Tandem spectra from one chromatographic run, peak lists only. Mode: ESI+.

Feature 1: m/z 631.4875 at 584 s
strong (>30%): 333.2040
medium (5-30%): 629.4805 334.2013 345.2079 319.1867 225.1048 317.1718 226.9530 158.9642 320.1934

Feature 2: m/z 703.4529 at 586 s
strong (>30%): 635.4615 636.4662 701.5204
medium (5-30%): 417.2545 226.9506 225.1111 636.4121 184.0743 700.5270 637.4750

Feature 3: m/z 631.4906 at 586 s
strong (>30%): 333.2021
medium (5-30%): 334.2098 629.4713 225.1120 319.1776 226.9544 317.1721 158.9646 302.1811 345.2273

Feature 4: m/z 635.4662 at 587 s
strong (>30%): 635.4644
medium (5-30%): 225.1091 633.4570 226.9520 333.2062 334.2081 632.4779 158.9662
weak (<5%): 279.1627 292.1610

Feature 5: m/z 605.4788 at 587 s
strong (>30%): 605.4752 291.1881
medium (5-30%): 603.4796 318.2086 291.1457 317.2157 200.9505 602.4743 292.1952 263.1620

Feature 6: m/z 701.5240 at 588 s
strong (>30%): 417.2600 699.5241 226.9504 635.4708 361.2008
medium (5-30%): 415.2407 401.2343 184.0705 418.2583 635.4014

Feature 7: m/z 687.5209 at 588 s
strong (>30%): 687.5262 685.5302 685.5039 375.2195 401.2348 403.2509
medium (5-30%): 417.2571 349.1999 377.2280 333.2053

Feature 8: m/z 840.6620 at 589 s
strong (>30%): 840.6570
medium (5-30%): 226.9519 158.9627 837.6231 184.0744 838.6146 837.5662 706.5922 226.9097 707.6023

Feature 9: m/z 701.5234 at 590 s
strong (>30%): 701.5315 417.2626 226.9502 699.5184 401.2223 418.2657
medium (5-30%): 361.2319 184.0709 158.9665 389.2367

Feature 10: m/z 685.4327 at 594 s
strong (>30%): 685.4333

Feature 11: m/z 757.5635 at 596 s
strong (>30%): 757.5594 184.0703 755.5651
medium (5-30%): 754.5637 226.9444 501.3197 417.2193 469.3008 184.0459 445.2663

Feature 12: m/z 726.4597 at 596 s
strong (>30%): 685.4328 686.4387
medium (5-30%): 687.4412
weak (<5%): 417.2594 401.2282

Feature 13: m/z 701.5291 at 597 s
strong (>30%): 417.2613 701.5344
medium (5-30%): 418.2622 226.9515 699.5276 417.1776 419.2671
weak (<5%): 385.2403 637.4836 637.4302

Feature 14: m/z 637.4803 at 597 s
strong (>30%): 637.4775 225.1081
medium (5-30%): 226.9518 283.2613 158.9654 635.4368 311.3081 226.1036
weak (<5%): 635.4946 225.0512

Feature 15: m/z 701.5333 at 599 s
strong (>30%): 417.2597 701.5305
medium (5-30%): 418.2596 226.9502 419.2694
weak (<5%): 699.5474 158.9647 417.1556 415.2496 386.2347

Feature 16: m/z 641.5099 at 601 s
strong (>30%): 333.2031 301.1728
medium (5-30%): 385.2750 331.1895 641.5128 302.1823 283.2590 359.2599
weak (<5%): 301.1220 386.2812

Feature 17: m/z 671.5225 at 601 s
strong (>30%): 317.1705 333.2010 359.2171 671.5175 361.2292 331.1841
medium (5-30%): 334.1976 318.1758 401.2644 357.1999

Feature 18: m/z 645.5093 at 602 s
strong (>30%): 333.2036
medium (5-30%): 334.2070 645.5051 331.1886
weak (<5%): 643.4904 301.1794 335.2123 361.2367 359.2495

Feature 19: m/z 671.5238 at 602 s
strong (>30%): 317.1719 333.2036 671.5239
medium (5-30%): 359.2213 331.1921 318.1754 361.2328 135.0033 387.2519 334.2043

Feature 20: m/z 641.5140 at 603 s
strong (>30%): 333.2050
medium (5-30%): 301.1823 331.1896 299.1652 641.5084 359.2556 385.2750 283.2606 639.4944 311.2919

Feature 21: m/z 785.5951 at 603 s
strong (>30%): 184.0733 785.5945
medium (5-30%): 501.3188 783.5906 146.9809 502.3182 185.0737 782.5569 503.3406 447.2423

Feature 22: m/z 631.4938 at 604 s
strong (>30%): 333.2029 261.1468 209.0789
medium (5-30%): 629.5073 226.9510 334.2017 158.9624 291.1635 275.1636 262.1489

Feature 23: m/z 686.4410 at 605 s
strong (>30%): 686.4438
medium (5-30%): 359.2207 417.2670 683.5197 349.2020 347.2186 373.2364 684.5339 347.1826 649.5327

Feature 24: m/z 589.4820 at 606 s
strong (>30%): 277.1765
medium (5-30%): 249.1458 589.4825 278.1673 275.1617 278.1917 587.5419 277.1189 158.9632 135.0026

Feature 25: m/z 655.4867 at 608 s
strong (>30%): 315.1568
medium (5-30%): 317.1659 345.2428 345.2119 135.0011 653.4905 316.1476 375.2496 317.1239 315.0987

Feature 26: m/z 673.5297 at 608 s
strong (>30%): 317.1730 671.5190 361.2304 673.5258
medium (5-30%): 318.1752 333.2007 359.2111 200.9541 363.2103 401.2537

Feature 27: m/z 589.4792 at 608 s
strong (>30%): 249.1443
medium (5-30%): 250.1483 277.1722 589.4796
weak (<5%): 251.1567 247.1727 587.4846

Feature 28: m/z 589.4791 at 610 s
strong (>30%): 249.1451
medium (5-30%): 250.1486 589.4777

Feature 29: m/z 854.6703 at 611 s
strong (>30%): 854.6760 720.6132
medium (5-30%): 721.6118 158.9693 569.3605 852.6312 851.6177 226.9374
weak (<5%): 851.6650 783.5944

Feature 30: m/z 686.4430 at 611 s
strong (>30%): 686.4396 401.2608 361.2364 347.1788
medium (5-30%): 345.1997 399.2555 402.2678 375.2140 683.5319 684.5016

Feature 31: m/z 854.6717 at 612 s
strong (>30%): 854.6717 720.6091
medium (5-30%): 721.6141 852.6119 720.5039 570.3450 722.6258 852.6580
weak (<5%): 158.9610 216.9220

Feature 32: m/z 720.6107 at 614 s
strong (>30%): 720.6125
medium (5-30%): 717.5278 718.5540 226.9517 383.2242 411.2493 209.0852 184.0727 467.3138 338.2708

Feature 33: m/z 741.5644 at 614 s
strong (>30%): 401.2286 741.5657
medium (5-30%): 402.2257 431.2362 739.5511 739.7005 417.2676 707.5830 485.3105
weak (<5%): 226.9538

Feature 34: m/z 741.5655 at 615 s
strong (>30%): 401.2290 741.5679
medium (5-30%): 402.2320 431.2484 739.5598 739.6896 433.2570 399.2073 417.2691 485.3249

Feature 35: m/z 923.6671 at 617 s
strong (>30%): 854.6678 855.6716 226.9529 158.9643
medium (5-30%): 853.7397 923.6688 856.6806 853.6636 855.5909 720.6095

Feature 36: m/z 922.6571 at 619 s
strong (>30%): 854.6776 855.6691 853.7317 226.9520
medium (5-30%): 854.5408 720.6215 721.6112 856.6851 919.6284 146.9776

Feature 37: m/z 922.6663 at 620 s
strong (>30%): 854.6676 853.7139 855.6888
medium (5-30%): 856.6733 226.9506 854.5381 158.9641 856.6184 720.6162 920.6523

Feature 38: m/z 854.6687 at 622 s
strong (>30%): 854.6709
medium (5-30%): 851.6336 720.6278 720.5882 852.6093 721.6162 146.9836 569.3630 545.3492 851.5416

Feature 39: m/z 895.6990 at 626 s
strong (>30%): 827.7096 828.7020
medium (5-30%): 829.7169 893.6318 613.4113 571.4709 827.5817 226.9372 577.5300 545.4392

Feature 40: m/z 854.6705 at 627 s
strong (>30%): 854.6678
medium (5-30%): 851.6150 226.9525 720.6044 595.4000 851.6724 146.9802 571.3934 597.5034 597.4131

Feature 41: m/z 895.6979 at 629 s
strong (>30%): 827.7112 828.7148
medium (5-30%): 895.6855 829.7208 613.3965 893.6804 615.4208 828.5912 226.9522 549.4905

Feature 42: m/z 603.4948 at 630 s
strong (>30%): 249.1430
medium (5-30%): 603.4906 250.1449
weak (<5%): 601.4902 209.0676

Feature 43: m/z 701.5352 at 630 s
strong (>30%): 417.2589
medium (5-30%): 701.5308 418.2638 361.2321 699.5143 415.2455 226.9507 362.2391 417.1810 158.9592

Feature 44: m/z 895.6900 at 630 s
strong (>30%): 827.7087 828.7052
medium (5-30%): 895.6843 829.7330 827.5746 545.4711 599.4897 893.6838 613.4280 829.6799

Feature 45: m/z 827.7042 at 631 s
strong (>30%): 827.7124
medium (5-30%): 825.6467 517.3182 485.2821 549.4874 577.5265 486.2898 571.4617 577.4886 523.4512

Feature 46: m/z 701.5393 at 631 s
strong (>30%): 417.2607 701.5363 361.2333
medium (5-30%): 418.2652 415.2445 226.9506 699.5246 362.2383 158.9623 417.1581

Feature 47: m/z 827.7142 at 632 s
strong (>30%): 827.7092
medium (5-30%): 549.4953 485.2929 825.6182 487.3096 517.3234 545.4495 824.6195 572.5012 545.3788

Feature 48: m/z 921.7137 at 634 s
strong (>30%): 853.7308 854.7380 854.6810
medium (5-30%): 855.7116 856.6666 854.5858 853.6126 226.9536 146.9782 625.4942

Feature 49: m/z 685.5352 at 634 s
strong (>30%): 401.2664 685.5339
medium (5-30%): 375.2548 683.5371 402.2614 683.5096 399.2523 285.1370 317.1763 343.2097

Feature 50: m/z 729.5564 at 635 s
strong (>30%): 417.2606 729.5564
medium (5-30%): 418.2610 726.5536 385.2191 386.2384 445.2818 415.2361 727.5253 686.4286

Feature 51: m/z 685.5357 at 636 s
strong (>30%): 401.2619 685.5355
medium (5-30%): 683.5221 402.2709 399.2455 375.2431 617.4517 285.1367 345.2052 347.2137

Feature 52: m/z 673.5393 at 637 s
strong (>30%): 333.2010
medium (5-30%): 334.2029 386.2745 671.5192 385.2635 331.1744 345.2393
weak (<5%): 670.5459 331.2163 333.1161

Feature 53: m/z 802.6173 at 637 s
strong (>30%): 734.6254 735.6213 418.2450
medium (5-30%): 800.6033 799.6260 736.6475 799.5927 487.3082 120.9882 736.5988

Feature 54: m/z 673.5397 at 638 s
strong (>30%): 333.2027
medium (5-30%): 334.2037 673.5341 671.5327
weak (<5%): 331.1799 361.2372 386.2725 362.2423 385.2699 359.2535

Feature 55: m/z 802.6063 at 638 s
strong (>30%): 734.6193 735.6207 418.2467
medium (5-30%): 736.6344 799.5999 802.6183 800.5787 734.4892 487.3426 487.2827

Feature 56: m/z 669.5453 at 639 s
strong (>30%): 333.1994 385.2686
medium (5-30%): 331.1879 311.3008 386.2793 312.2972 667.5705 133.0992 359.2133 359.2603

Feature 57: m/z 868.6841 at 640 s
strong (>30%): 868.6874 734.6236
medium (5-30%): 735.6079 736.6160 865.6530 529.3242 586.3696 583.4232 866.6210 417.2481

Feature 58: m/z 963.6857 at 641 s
strong (>30%): 827.7086 828.7133
medium (5-30%): 827.6174 828.6487 829.7108 828.5656 571.4667 158.9644 961.6874 959.6525

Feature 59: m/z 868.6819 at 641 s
strong (>30%): 868.6829
medium (5-30%): 734.6268 735.6325 583.4329 801.6901 146.9768 734.5096 865.6859 585.3538 158.9549

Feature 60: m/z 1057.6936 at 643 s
strong (>30%): 226.9525 158.9632
medium (5-30%): 853.6561 1055.7131 853.7157 1055.8135 237.1082 227.9521 854.6349 450.3074

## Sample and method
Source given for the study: animalia
Acquired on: maXis
Preparation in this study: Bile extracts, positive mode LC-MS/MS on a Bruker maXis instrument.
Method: positive mode LC-MS/MS, maXis
Material: bile
Data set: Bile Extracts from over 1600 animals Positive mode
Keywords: Bile Acids, Animals, Bile Salts
